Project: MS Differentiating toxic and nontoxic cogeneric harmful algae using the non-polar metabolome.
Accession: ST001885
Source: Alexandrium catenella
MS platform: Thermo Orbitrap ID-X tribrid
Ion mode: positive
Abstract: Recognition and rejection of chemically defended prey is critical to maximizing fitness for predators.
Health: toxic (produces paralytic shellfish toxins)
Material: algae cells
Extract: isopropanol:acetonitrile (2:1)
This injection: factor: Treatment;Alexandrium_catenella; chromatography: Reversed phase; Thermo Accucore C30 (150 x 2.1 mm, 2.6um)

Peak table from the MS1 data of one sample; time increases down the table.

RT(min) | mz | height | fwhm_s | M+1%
6.66 | 906.719 | 9.6e5 | 10 | -
6.66 | 1386.848 | 8.5e5 | 4 | 85
6.66 | 932.792 | 8.4e5 | 3 | 43
6.66 | 1048.818 | 6.8e5 | 4 | 67
6.66 | 914.687 | 6.1e5 | 4 | 85
6.66 | 960.750 | 5.8e5 | 3 | 68
6.66 | 878.687 | 5.8e5 | 4 | 72
6.66 | 1019.766 | 5.8e5 | 3 | 59
6.66 | 1582.138 | 5.6e5 | 3 | 117
6.66 | 903.564 | 5.2e5 | 4 | -
6.66 | 786.588 | 4.6e5 | 4 | -
6.67 | 1599.084 | 4.2e6 | 4 | 105
6.67 | 956.734 | 3.5e6 | 10 | 67
6.67 | 924.729 | 2.4e6 | 5 | 62
6.67 | 1000.760 | 2.0e6 | 8 | 86
6.67 | 920.697 | 2.0e6 | 6 | 72
6.67 | 1099.709 | 1.5e6 | 4 | 80
6.67 | 1188.850 | 1.1e6 | 3 | 58
6.67 | 970.770 | 8.2e5 | 4 | -
6.67 | 1042.807 | 5.9e5 | 4 | 75
6.67 | 846.617 | 5.6e5 | 4 | 88
6.67 | 1121.691 | 5.3e5 | 3 | 41
6.67 | 995.763 | 5.2e5 | 2 | -
6.67 | 1092.771 | 4.7e5 | 4 | 77
6.68 | 835.585 | 9.0e5 | 3 | 48
6.68 | 1016.755 | 4.3e5 | 12 | 74
6.69 | 858.661 | 2.1e6 | 3 | 74
6.69 | 948.729 | 2.1e6 | 7 | 74
6.69 | 900.708 | 1.8e6 | 3 | 84
6.69 | 1120.769 | 1.2e6 | 4 | 65
6.69 | 740.640 | 1.1e6 | 4 | 52
6.69 | 907.722 | 8.0e5 | 10 | -
6.69 | 998.781 | 7.6e5 | 4 | 51
6.69 | 984.765 | 6.6e5 | 6 | -
6.69 | 1024.796 | 5.8e5 | 6 | -
6.69 | 915.726 | 5.7e5 | 2 | -
6.69 | 1795.287 | 4.4e5 | 2 | 129
6.69 | 918.660 | 4.3e5 | 3 | -
6.69 | 680.480 | 4.2e5 | 10 | 42
6.70 | 911.616 | 3.9e6 | 3 | 49
6.70 | 990.755 | 3.8e6 | 3 | 83
6.70 | 766.656 | 2.1e6 | 3 | 46
6.70 | 930.718 | 1.9e6 | 9 | 69
6.70 | 928.703 | 1.8e6 | 5 | 77
6.70 | 842.630 | 1.5e6 | 3 | 47
6.70 | 894.661 | 7.2e5 | 4 | 79
6.70 | 1025.800 | 7.1e5 | 2 | -
6.70 | 852.729 | 7.1e5 | 2 | -
6.70 | 804.672 | 7.0e5 | 3 | 52
6.70 | 899.717 | 5.8e5 | 14 | -
6.70 | 904.761 | 5.6e5 | 4 | 51
6.70 | 836.734 | 5.4e5 | 2 | -
6.70 | 874.750 | 5.2e5 | 3 | -
6.70 | 806.687 | 4.9e5 | 2 | -
6.70 | 1024.760 | 4.9e5 | 7 | -
6.70 | 850.714 | 4.8e5 | 7 | -
6.70 | 962.724 | 4.7e5 | 3 | 51
6.70 | 998.745 | 4.4e5 | 11 | -
6.70 | 877.653 | 4.3e5 | 6 | -
6.70 | 1012.796 | 4.1e5 | 6 | -
6.71 | 872.698 | 3.6e6 | 8 | 60
6.71 | 954.718 | 1.7e6 | 8 | 81
6.71 | 1216.933 | 5.4e5 | 3 | -
6.71 | 919.739 | 4.3e5 | 4 | -
6.72 | 1190.917 | 2.2e6 | 4 | 79
6.72 | 806.630 | 2.2e6 | 4 | 65
6.72 | 903.691 | 8.0e5 | 5 | -
6.73 | 887.569 | 3.9e6 | 4 | 57
6.73 | 1138.834 | 2.7e6 | 4 | 61
6.73 | 782.645 | 1.6e6 | 4 | 54
6.73 | 1801.355 | 9.8e5 | 3 | 126
6.73 | 788.640 | 9.0e5 | 4 | -
6.73 | 1824.450 | 6.7e5 | 2 | 135
6.73 | 1155.861 | 6.1e5 | 3 | 77
6.73 | 1272.838 | 5.2e5 | 3 | 117
6.73 | 1073.763 | 4.3e5 | 3 | -
6.73 | 904.940 | 4.1e5 | 3 | -
6.74 | 593.598 | 4.0e6 | 3 | 35
6.74 | 680.703 | 2.4e6 | 4 | 43
6.74 | 1238.865 | 2.0e6 | 3 | 67
6.74 | 694.719 | 1.7e6 | 4 | 45
6.74 | 1289.865 | 1.5e6 | 3 | 76
6.74 | 1407.005 | 1.5e6 | 3 | 86
6.74 | 1026.776 | 1.4e6 | 4 | 70
6.74 | 1098.854 | 7.7e5 | 3 | 88
6.74 | 1002.698 | 5.9e5 | 3 | 58
6.74 | 874.707 | 5.8e5 | 10 | -
6.74 | 982.750 | 5.2e5 | 8 | -
6.74 | 1787.418 | 2.4e6 | 2 | 123
6.74 | 1118.787 | 1.9e6 | 3 | 70
6.74 | 1761.403 | 1.5e6 | 3 | 131
6.74 | 876.672 | 1.0e6 | 4 | 57
6.74 | 776.640 | 7.4e5 | 7 | -
6.74 | 1255.892 | 6.3e5 | 3 | 74
6.74 | 933.737 | 5.3e5 | 2 | -
6.74 | 999.748 | 4.1e5 | 8 | -
6.75 | 950.802 | 4.8e6 | 4 | 65
6.75 | 856.645 | 2.7e6 | 3 | 52
6.75 | 812.698 | 2.2e6 | 4 | 48
6.75 | 1405.074 | 1.9e6 | 3 | 104
6.75 | 920.755 | 1.7e6 | 3 | 65
6.75 | 897.680 | 1.4e6 | 3 | 57
6.75 | 856.702 | 1.3e6 | 2 | -
6.75 | 1778.359 | 1.3e6 | 3 | 47
6.75 | 930.661 | 1.1e6 | 3 | 47
6.75 | 900.672 | 1.0e6 | 2 | 45
6.75 | 871.664 | 8.6e5 | 6 | 39
6.75 | 846.682 | 7.8e5 | 4 | 69
6.75 | 818.630 | 5.8e5 | 4 | -
6.75 | 1022.751 | 5.0e5 | 6 | 75
6.76 | 910.693 | 3.6e6 | 3 | 83
6.76 | 802.656 | 2.8e6 | 4 | 53
6.76 | 887.616 | 2.7e6 | 3 | 79
6.76 | 840.671 | 1.0e6 | 6 | 31
6.76 | 872.734 | 8.4e5 | 6 | 89
6.76 | 1004.791 | 6.6e5 | 3 | 73
6.76 | 948.786 | 5.9e5 | 7 | -
6.76 | 654.567 | 5.9e5 | 4 | -
6.76 | 983.753 | 5.1e5 | 8 | -
6.77 | 903.564 | 3.6e6 | 4 | 80
6.78 | 966.754 | 4.8e6 | 3 | 67
6.78 | 975.748 | 3.2e6 | 8 | 29
6.78 | 906.740 | 3.2e6 | 4 | 84
6.78 | 1797.303 | 3.0e6 | 2 | 103
6.78 | 1332.913 | 1.6e6 | 4 | 82
6.78 | 970.771 | 1.2e6 | 18 | -
6.78 | 1827.371 | 9.0e5 | 3 | 121
6.78 | 924.766 | 8.9e5 | 5 | -
6.78 | 938.723 | 7.6e5 | 3 | -
6.78 | 714.603 | 6.3e5 | 4 | -
6.78 | 898.750 | 5.0e5 | 10 | -
6.78 | 777.644 | 4.4e5 | 9 | -
6.79 | 854.687 | 3.4e6 | 4 | 78
6.79 | 828.671 | 2.4e6 | 4 | 41
6.79 | 880.724 | 1.8e6 | 3 | 71
6.79 | 876.728 | 1.7e6 | 3 | 74
6.79 | 973.703 | 1.7e6 | 2 | 47
6.79 | 919.743 | 1.6e6 | 5 | -
6.79 | 975.727 | 1.3e6 | 4 | -
6.79 | 925.733 | 1.3e6 | 7 | -
6.79 | 942.739 | 1.2e6 | 7 | 80
6.79 | 1852.274 | 1.2e6 | 4 | -
6.79 | 992.770 | 1.0e6 | 3 | 53
6.79 | 925.770 | 8.9e5 | 4 | -
6.79 | 844.645 | 8.8e5 | 2 | -
6.79 | 1044.823 | 8.7e5 | 5 | -
6.79 | 641.457 | 8.4e5 | 2 | -
6.79 | 647.459 | 7.3e5 | 4 | -
6.79 | 1385.048 | 7.0e5 | 4 | -
6.79 | 1012.781 | 6.9e5 | 8 | -
6.79 | 924.631 | 6.5e5 | 2 | -
6.79 | 940.828 | 6.4e5 | 3 | -
6.79 | 934.769 | 6.2e5 | 5 | 70
6.79 | 913.632 | 5.0e5 | 4 | -
6.80 | 959.687 | 4.6e6 | 4 | 51
6.80 | 988.739 | 4.1e6 | 3 | 72
6.80 | 920.677 | 3.1e6 | 4 | 71
6.80 | 1853.278 | 2.3e6 | 4 | 57
6.80 | 173.448 | 1.7e6 | 5 | -
6.80 | 766.656 | 1.6e6 | 4 | -
6.80 | 944.754 | 1.1e6 | 5 | 64
6.80 | 740.640 | 8.5e5 | 3 | -
6.80 | 989.821 | 7.3e5 | 5 | 72
6.80 | 1217.936 | 6.6e5 | 10 | -
6.80 | 985.703 | 5.9e5 | 3 | -
6.80 | 715.607 | 5.8e5 | 3 | -
6.80 | 848.697 | 5.4e5 | 7 | -
6.80 | 946.692 | 5.3e5 | 3 | -
6.80 | 361.222 | 4.3e5 | 6 | -
6.81 | 508.545 | 1.7e6 | 3 | -
6.81 | 914.746 | 1.7e6 | 3 | 91
6.81 | 954.776 | 9.8e5 | 6 | 70
6.81 | 953.605 | 8.8e5 | 4 | 49
6.81 | 971.774 | 8.4e5 | 9 | -
6.81 | 958.692 | 8.3e5 | 4 | -
6.81 | 979.700 | 5.2e5 | 6 | -
6.82 | 1014.776 | 9.6e5 | 3 | -
6.82 | 917.579 | 7.2e5 | 6 | 67
6.82 | 1020.823 | 6.3e5 | 3 | -
6.82 | 992.755 | 6.1e5 | 6 | 67
6.83 | 887.568 | 3.9e6 | 3 | 71
6.83 | 976.760 | 3.4e6 | 4 | 56
6.83 | 1232.964 | 2.9e6 | 3 | 93
6.83 | 860.632 | 1.3e6 | 4 | 162
6.83 | 898.714 | 1.2e6 | 7 | -
6.83 | 996.777 | 1.1e6 | 3 | -
6.83 | 1008.765 | 1.1e6 | 4 | -
6.83 | 854.745 | 1.1e6 | 4 | 65
6.83 | 1149.758 | 1.1e6 | 3 | 95
6.83 | 1285.016 | 9.0e5 | 2 | 68
6.83 | 988.818 | 8.8e5 | 6 | -
6.83 | 996.822 | 8.7e5 | 4 | 57
6.83 | 931.700 | 8.6e5 | 4 | -
6.83 | 964.760 | 7.7e5 | 6 | -
6.83 | 1029.792 | 6.6e5 | 2 | -
6.83 | 830.688 | 6.6e5 | 3 | -
6.83 | 680.480 | 5.8e5 | 3 | -
6.83 | 1003.836 | 5.4e5 | 7 | -
6.83 | 372.319 | 5.3e5 | 20 | -
6.83 | 936.750 | 4.4e5 | 6 | -
